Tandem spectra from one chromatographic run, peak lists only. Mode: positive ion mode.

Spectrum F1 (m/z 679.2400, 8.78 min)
135.104 3
141.113 5
156.150 4
175.102 3
207.164 3
283.261 12
284.259 4
337.104 53
338.109 16
365.134 100
366.137 24
368.152 3
455.345 3
603.415 3
675.467 5
676.431 3
676.461 5
676.519 4
676.611 7
677.591 3
677.630 5

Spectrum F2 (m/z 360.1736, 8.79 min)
105.033 27
163.075 100
164.078 16

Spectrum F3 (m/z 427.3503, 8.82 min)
95.084 4
109.101 9
117.066 5
123.116 4
127.074 5
127.116 4
129.071 4
140.047 5
145.104 10
146.114 4
173.094 19
177.168 4
189.168 5
191.174 7
199.160 4
204.184 4
205.195 4
209.129 4
216.176 4
219.221 4
269.190 18
270.198 9
288.275 4
389.204 5
389.322 4
391.340 9
392.339 6
407.337 9
409.346 100
410.349 29
411.359 7
413.336 6
424.440 6
425.348 5
425.382 7
427.355 28

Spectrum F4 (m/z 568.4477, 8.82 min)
97.068 5
99.042 5
111.079 5
119.085 6
125.057 7
125.096 9
133.064 5
133.101 9
137.059 5
137.093 5
149.095 8
151.101 6
153.092 14
155.101 5
169.085 12
183.101 38
184.107 14
185.126 6
187.144 5
195.100 13
201.162 5
231.212 6
235.167 6
249.197 5
259.162 13
270.181 6
271.205 5
277.179 43
278.182 9
295.188 100
296.193 24
329.299 6
409.346 5
526.300 8
553.440 7
568.452 6

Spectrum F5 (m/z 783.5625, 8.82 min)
101.097 4
115.081 4
115.112 16
117.090 13
173.152 27
174.120 4
175.129 8
231.195 11
233.172 7
248.250 4
260.241 6
261.105 4
289.235 7
337.100 12
349.262 6
365.137 58
366.137 16
471.313 8
585.913 4
750.597 4
768.596 4
772.085 6
772.563 6
779.639 5
779.865 6
780.594 84
780.792 5
781.093 100
781.592 56
783.571 78

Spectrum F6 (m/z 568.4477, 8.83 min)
111.082 6
115.113 4
121.102 9
125.059 9
125.094 11
149.060 4
153.091 9
167.103 10
169.083 9
183.103 17
184.100 6
195.101 33
213.111 18
214.109 6
214.156 4
225.106 6
231.169 5
231.195 6
241.158 6
259.169 17
260.162 4
277.179 38
278.183 18
281.244 9
289.133 5
295.189 100
296.195 19
365.135 5
382.359 4
525.306 7
533.424 6
537.398 5
549.420 4
553.474 4
565.464 6
568.445 8

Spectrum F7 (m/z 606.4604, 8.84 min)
109.099 7
115.074 12
115.111 24
121.101 7
126.061 7
126.101 7
163.146 7
173.152 19
177.163 7
183.101 7
196.118 7
210.087 7
251.188 7
268.123 7
269.723 7
275.165 7
298.737 9
337.095 7
349.255 7
365.137 9
387.269 7
423.371 9
492.373 7
575.402 8
588.443 7
589.490 8
591.502 7
597.954 16
598.455 11
598.960 10
599.987 7
600.927 9
603.410 8
603.947 7
604.552 9
606.466 100

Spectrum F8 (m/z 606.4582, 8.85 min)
115.110 13
163.146 9
173.152 45
174.155 14
175.134 13
221.201 9
231.194 15
251.121 10
259.210 9
267.159 11
272.197 15
279.708 9
289.232 10
298.278 9
298.734 16
356.787 9
365.130 12
366.138 11
386.302 9
405.327 11
423.355 9
560.553 9
588.057 9
589.424 10
597.952 100
598.454 46
598.956 12
600.430 17
600.931 32
601.414 10
603.404 9
603.449 16
604.425 13

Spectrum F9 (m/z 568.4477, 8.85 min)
93.070 5
99.048 5
101.066 5
105.066 5
111.079 5
117.088 6
121.101 5
123.081 5
123.115 6
125.063 4
125.094 9
136.081 4
136.120 4
141.092 6
145.104 9
149.092 4
151.111 7
167.105 7
168.110 6
181.125 4
185.136 4
195.098 21
213.112 11
223.091 4
259.168 11
261.189 5
277.178 34
278.182 6
279.197 6
293.172 7
295.190 100
296.194 12
323.180 4
367.362 5
566.448 5
568.452 5

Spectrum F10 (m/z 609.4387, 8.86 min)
104.109 5
115.072 5
115.112 12
117.091 13
145.100 7
173.152 16
174.156 5
175.133 5
217.163 5
233.178 5
277.218 6
293.173 9
298.733 6
365.133 5
367.302 7
423.361 100
424.366 37
425.368 6
429.276 5
577.486 9
597.954 20
598.456 17
598.962 10
600.427 11
600.931 5
601.445 7
606.467 70
606.966 42
607.468 17
607.916 7
609.445 74

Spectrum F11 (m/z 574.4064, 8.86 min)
95.084 21
105.069 22
106.072 18
111.077 18
127.150 21
129.088 17
155.101 19
167.103 20
187.108 20
189.088 17
193.191 25
227.199 38
229.154 18
231.220 19
239.086 19
241.190 22
247.239 21
249.219 19
261.179 21
265.248 20
277.213 38
295.224 28
298.267 18
317.172 100
335.196 18
337.108 41
339.123 17
348.104 19
366.135 18
377.290 17
391.301 18
487.347 17
541.472 17
558.446 17
571.392 17
572.409 31

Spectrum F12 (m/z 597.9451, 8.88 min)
115.112 19
159.136 15
161.098 10
167.106 14
173.153 44
195.101 15
203.168 10
209.116 15
213.101 10
231.193 26
233.171 20
243.177 11
243.226 11
269.716 11
270.227 12
270.725 10
277.177 12
289.234 11
295.189 40
296.195 22
298.739 10
299.178 13
299.241 14
299.278 16
317.170 45
318.173 31
327.763 18
330.754 13
385.299 11
417.814 11
430.284 12
472.868 10
500.350 11
594.469 14
595.483 12
597.954 100

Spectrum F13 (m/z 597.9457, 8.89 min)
115.111 20
116.909 10
117.092 14
133.107 14
141.112 33
151.109 10
173.152 64
183.101 16
214.155 24
231.195 17
233.178 22
241.200 14
243.175 25
252.188 13
269.718 24
272.195 18
272.698 9
277.176 13
289.236 14
291.218 11
295.193 31
296.195 25
298.741 17
301.215 15
309.239 10
317.169 54
327.760 15
328.263 16
330.238 15
397.377 10
405.317 14
465.341 14
561.507 11
563.465 10
595.468 19
597.953 100

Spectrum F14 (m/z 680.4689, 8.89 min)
93.067 4
118.099 3
123.083 4
212.176 4
229.097 4
231.157 4
251.047 14
283.264 5
291.229 6
307.106 4
312.254 4
327.077 21
328.079 14
337.102 48
338.107 26
339.107 9
345.206 4
363.249 4
364.191 6
365.135 100
366.137 19
367.137 4
383.140 43
384.143 7
439.201 38
440.207 15
460.853 4
495.262 13
496.265 7
607.388 8
611.933 4
663.452 77
664.454 31
665.453 10
677.461 15
678.454 5

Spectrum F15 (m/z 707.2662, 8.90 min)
115.076 4
130.097 4
141.108 3
149.098 4
163.075 4
173.155 4
184.067 3
201.128 4
227.125 3
233.041 3
273.153 4
307.300 4
309.281 4
327.080 6
365.136 100
366.138 33
367.144 7
369.148 3
383.136 6
411.390 3
427.353 3
439.202 16
491.341 3
495.265 7
496.270 5
507.415 4
627.468 4
632.553 3
639.440 3
663.451 14
664.460 8
671.528 3
703.506 4
704.506 3
704.631 3
705.500 9

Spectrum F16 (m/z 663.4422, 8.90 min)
105.071 13
115.072 12
123.114 13
147.116 13
160.085 14
175.136 14
197.073 14
227.157 12
251.045 31
269.714 12
272.198 12
327.075 72
328.078 32
328.259 14
341.202 13
348.108 13
363.175 21
377.190 14
383.138 97
384.146 29
387.241 13
396.799 17
412.369 13
439.204 100
439.864 14
440.206 19
446.321 13
451.769 14
495.262 14
547.916 12
551.326 41
605.894 14
607.393 59
607.931 13
608.396 17
661.468 27

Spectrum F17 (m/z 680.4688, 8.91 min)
147.113 5
157.103 3
173.153 4
175.135 4
201.133 4
202.120 3
233.178 4
243.174 5
251.048 5
269.716 4
283.263 4
307.110 8
327.075 24
328.079 11
337.103 31
338.108 7
365.136 100
366.137 22
367.141 6
379.244 5
383.140 75
384.142 13
439.201 37
440.203 14
495.264 24
496.271 7
607.390 8
608.404 5
609.409 4
663.453 87
664.456 55
665.459 11
666.467 6
677.447 4
677.515 4
678.514 6

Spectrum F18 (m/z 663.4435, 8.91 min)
105.030 7
115.113 15
117.092 8
138.106 8
140.992 7
173.153 8
185.120 9
191.108 12
195.114 8
226.963 7
243.179 10
251.048 27
295.197 13
298.746 9
308.235 8
327.078 63
328.081 24
328.126 9
330.751 10
353.258 8
369.267 7
383.141 69
384.141 23
404.255 9
439.201 37
440.209 13
443.344 9
495.265 13
551.326 15
552.343 9
607.386 54
608.390 16
625.492 9
661.460 13
661.521 11
663.451 100

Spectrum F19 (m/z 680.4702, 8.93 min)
239.163 3
251.047 7
252.044 3
283.260 5
307.110 3
327.075 20
328.081 6
337.103 24
338.107 4
365.136 64
366.139 13
383.140 49
384.141 10
439.202 43
440.207 12
441.207 7
495.263 10
496.270 7
607.386 11
608.382 4
663.454 100
664.455 47
665.456 7
666.465 4

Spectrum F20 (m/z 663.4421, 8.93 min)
107.049 9
147.126 8
174.154 8
233.032 8
233.177 11
251.044 24
251.080 9
254.133 9
270.704 10
292.200 9
296.895 8
307.103 11
321.278 10
327.077 72
328.083 10
330.733 8
346.659 9
357.338 11
365.134 11
366.144 8
383.137 100
384.142 33
385.137 11
407.303 8
411.364 9
420.333 8
439.203 69
440.205 21
480.446 9
495.267 24
552.336 8
556.766 9
597.112 9
607.391 43
608.394 18
661.465 19

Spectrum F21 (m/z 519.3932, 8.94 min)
105.034 4
127.150 4
145.068 4
153.092 6
164.967 4
177.090 16
178.094 4
178.879 4
189.097 4
191.127 5
214.144 6
221.163 3
227.195 4
233.114 19
234.117 7
235.115 7
251.118 4
311.289 4
321.171 5
321.285 6
337.152 4
365.137 8
366.140 4
447.855 4
455.321 4
477.310 24
478.309 10
479.801 4
517.383 100
517.487 5
519.398 36

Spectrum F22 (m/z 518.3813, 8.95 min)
105.033 11
107.084 13
109.101 14
115.113 12
177.090 21
178.093 12
206.069 13
222.148 12
223.074 14
225.118 12
227.127 12
233.112 66
234.150 12
235.123 12
251.131 14
259.133 13
321.181 25
337.094 17
339.108 12
377.193 12
392.754 13
477.313 35
478.308 20
516.271 15
516.363 22
518.386 100

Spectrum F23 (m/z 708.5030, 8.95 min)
109.102 6
253.816 3
261.214 4
269.247 4
273.176 4
309.699 4
327.076 13
328.070 5
330.240 3
365.134 100
366.137 31
367.139 11
383.139 18
384.137 4
395.248 4
437.258 4
439.201 14
440.200 7
441.218 3
453.359 3
495.264 19
496.272 7
607.379 5
663.453 17
664.462 12
665.450 5
687.453 4
705.504 5
705.617 4
708.509 26

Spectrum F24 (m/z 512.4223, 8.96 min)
99.044 10
101.059 12
105.030 5
105.069 6
107.968 8
109.101 11
113.060 5
117.021 5
121.104 7
122.106 6
125.058 7
132.098 7
133.041 7
133.103 10
135.120 5
141.070 5
151.072 5
167.103 5
175.111 22
177.091 11
181.120 9
193.121 25
195.137 6
209.114 10
211.132 100
212.138 11
227.235 6
271.257 5
276.806 5
359.042 7
377.190 5
397.242 5
470.355 6
493.423 9
499.230 5
509.477 6

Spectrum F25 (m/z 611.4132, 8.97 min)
115.111 5
173.116 3
173.151 6
175.132 6
214.158 4
242.205 4
265.266 3
272.192 5
277.218 4
295.223 5
296.235 5
301.222 5
309.279 4
330.236 5
343.217 4
423.360 4
425.375 3
445.308 3
529.410 4
530.411 3
559.468 6
577.482 6
599.456 5
600.430 10
600.934 6
601.438 3
601.942 4
608.427 4
608.465 4
608.868 3
608.944 100
609.447 88

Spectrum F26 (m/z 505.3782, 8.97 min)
137.096 6
141.113 6
147.096 7
155.094 6
191.116 7
204.108 6
222.216 6
293.139 6
365.147 7
372.970 6
392.742 7
399.079 6
445.376 6
463.336 8
465.190 6
471.459 7
505.385 100

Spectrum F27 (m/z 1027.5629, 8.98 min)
125.096 5
163.071 5
176.145 4
205.123 4
225.106 4
244.021 4
255.180 5
283.150 4
284.195 4
309.276 5
364.967 4
365.135 100
366.137 25
367.143 4
395.279 4
397.258 4
418.273 5
435.210 4
551.329 4
585.365 4
610.399 7
611.431 4
664.446 3
681.441 4
685.433 19
686.434 6
695.384 4
701.521 4
759.347 4
800.526 4
872.631 4
960.194 4
1025.767 4
1025.815 5

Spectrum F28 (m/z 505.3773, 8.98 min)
135.007 4
141.117 6
159.113 5
173.150 5
178.967 4
212.182 5
240.897 5
306.227 4
309.269 4
337.105 13
365.138 9
463.068 5
467.384 4
484.350 5
486.422 6
503.388 4
505.383 100

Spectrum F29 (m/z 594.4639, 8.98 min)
113.057 8
117.089 7
125.096 7
126.099 7
127.101 8
130.079 7
135.082 7
140.077 7
147.084 8
151.084 7
153.089 8
159.116 12
173.152 11
174.155 9
179.102 7
183.100 36
195.099 11
195.139 7
201.170 7
203.166 7
213.115 17
214.113 13
215.120 8
255.152 13
259.168 7
277.183 16
279.196 10
295.191 100
296.189 14
307.245 11
311.184 12
313.193 7
324.314 8
575.465 7
591.456 7
592.493 10

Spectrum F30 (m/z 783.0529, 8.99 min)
115.111 8
117.089 12
173.153 14
175.133 6
232.198 4
233.174 4
311.220 4
365.135 16
366.139 7
369.260 3
414.829 4
543.385 4
773.587 4
775.064 3
780.595 100
781.096 78
781.492 3

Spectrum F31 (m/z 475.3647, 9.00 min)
95.047 6
109.066 5
133.087 5
135.007 7
155.173 6
170.121 6
175.014 16
178.165 8
178.999 6
191.106 13
195.103 7
221.142 6
233.075 5
277.143 10
278.151 5
305.240 7
315.174 5
337.113 5
338.162 6
430.425 7
437.341 5
455.331 5
456.459 7
473.357 100

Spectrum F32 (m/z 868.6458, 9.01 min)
106.037 12
111.114 14
115.112 30
116.113 11
116.135 12
117.090 16
159.143 11
173.151 33
193.084 14
193.120 11
199.159 13
205.137 14
231.196 36
247.208 11
267.209 12
298.748 12
302.188 12
309.283 12
311.290 17
330.740 13
347.270 11
363.229 14
365.135 19
399.219 11
475.381 11
529.363 12
565.545 11
785.550 14
844.397 12
860.663 12
861.147 11
864.653 13
865.610 21
865.675 20
866.622 11
868.655 100

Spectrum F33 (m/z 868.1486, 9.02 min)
108.082 10
115.112 28
117.091 45
118.099 11
121.099 9
145.123 11
157.121 13
159.141 12
173.152 54
174.154 16
175.127 16
231.194 19
283.266 10
289.194 10
289.241 22
291.206 16
298.741 10
309.271 10
311.285 12
328.259 9
355.251 10
387.270 12
388.279 9
396.363 9
429.279 9
523.336 12
526.079 9
540.398 9
585.490 11
701.408 9
784.341 9
864.652 16
864.701 12
865.579 17
866.137 9
868.157 100

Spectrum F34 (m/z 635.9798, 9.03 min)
115.114 18
117.090 27
119.086 20
173.153 19
197.121 21
211.089 21
213.112 20
228.135 17
269.251 17
283.258 30
291.153 33
293.180 33
298.738 20
299.240 18
320.733 20
325.199 26
327.775 19
337.229 19
366.140 19
381.248 17
411.367 24
413.380 17
476.042 18
493.348 19
599.504 17
617.483 22
626.982 32
627.478 31
629.442 27
629.951 22
632.583 36
633.432 47
633.469 34
633.543 28
634.426 23
635.987 100

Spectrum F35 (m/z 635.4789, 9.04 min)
115.110 8
117.091 8
141.120 5
173.150 8
175.134 12
217.155 5
231.192 7
233.171 5
244.182 5
269.714 8
283.263 18
299.247 5
325.200 6
337.103 15
341.264 6
413.368 5
581.485 6
617.461 5
619.452 8
626.976 31
627.070 5
627.477 15
627.977 9
629.464 10
632.476 8
632.521 5
632.581 9
633.412 11
633.473 9
633.539 9
633.591 6
635.487 100

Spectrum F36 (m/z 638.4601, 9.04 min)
105.067 8
115.111 25
117.092 19
173.152 13
174.156 8
175.132 20
223.175 8
231.192 8
233.171 16
243.178 8
269.717 11
271.215 9
272.196 9
294.229 8
295.194 13
325.196 9
365.143 11
369.266 16
384.363 9
405.319 10
424.329 9
427.324 9
453.359 9
493.358 8
619.458 10
626.975 33
627.477 35
628.474 17
629.866 9
635.489 100
635.990 77
636.488 65
636.833 9
638.465 69

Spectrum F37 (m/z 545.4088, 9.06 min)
109.062 5
111.066 5
129.052 5
130.161 6
133.101 6
149.133 6
161.133 5
244.950 6
261.141 8
270.976 6
283.257 8
313.278 5
330.245 6
333.297 5
338.116 3
345.293 5
365.129 6
405.231 5
405.339 5
411.365 5
509.415 8
511.427 5
528.400 4
531.405 5
543.341 5
543.400 11
543.518 6
545.415 100

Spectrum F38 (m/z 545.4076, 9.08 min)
205.157 5
222.160 5
239.163 6
241.215 4
249.222 5
261.148 11
295.226 4
303.260 5
327.760 5
337.103 9
344.670 4
389.333 4
477.296 5
508.539 5
543.379 6
543.439 4
545.414 100

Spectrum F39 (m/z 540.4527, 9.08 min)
99.042 8
109.064 24
110.067 10
119.080 9
121.099 14
122.922 8
131.083 10
139.073 10
145.101 9
151.074 100
152.078 10
155.104 11
161.095 10
163.111 25
169.116 8
175.076 10
177.118 9
193.084 10
195.145 10
203.139 20
209.124 9
221.151 47
222.153 8
223.163 8
228.129 8
239.163 62
239.243 8
240.174 8
249.184 16
283.301 8
287.165 8
297.166 8
298.267 9
499.372 9
505.406 9
538.571 12

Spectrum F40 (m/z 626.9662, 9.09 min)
115.072 11
115.111 26
117.092 21
173.153 82
215.143 8
231.194 25
232.203 10
233.173 21
241.200 18
243.176 21
255.159 11
269.719 27
270.216 18
272.198 20
273.203 10
298.740 18
299.245 16
301.216 11
327.761 14
328.261 11
330.236 11
347.274 11
365.129 8
366.290 13
367.262 10
370.268 11
385.804 10
419.358 8
423.362 23
534.375 8
619.796 13
624.471 14
625.451 17
626.973 100

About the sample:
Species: Homo sapiens
MS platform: maXis
Preparation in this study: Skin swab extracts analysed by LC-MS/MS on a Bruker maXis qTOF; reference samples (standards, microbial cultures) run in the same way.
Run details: material: skin swab
Dataset: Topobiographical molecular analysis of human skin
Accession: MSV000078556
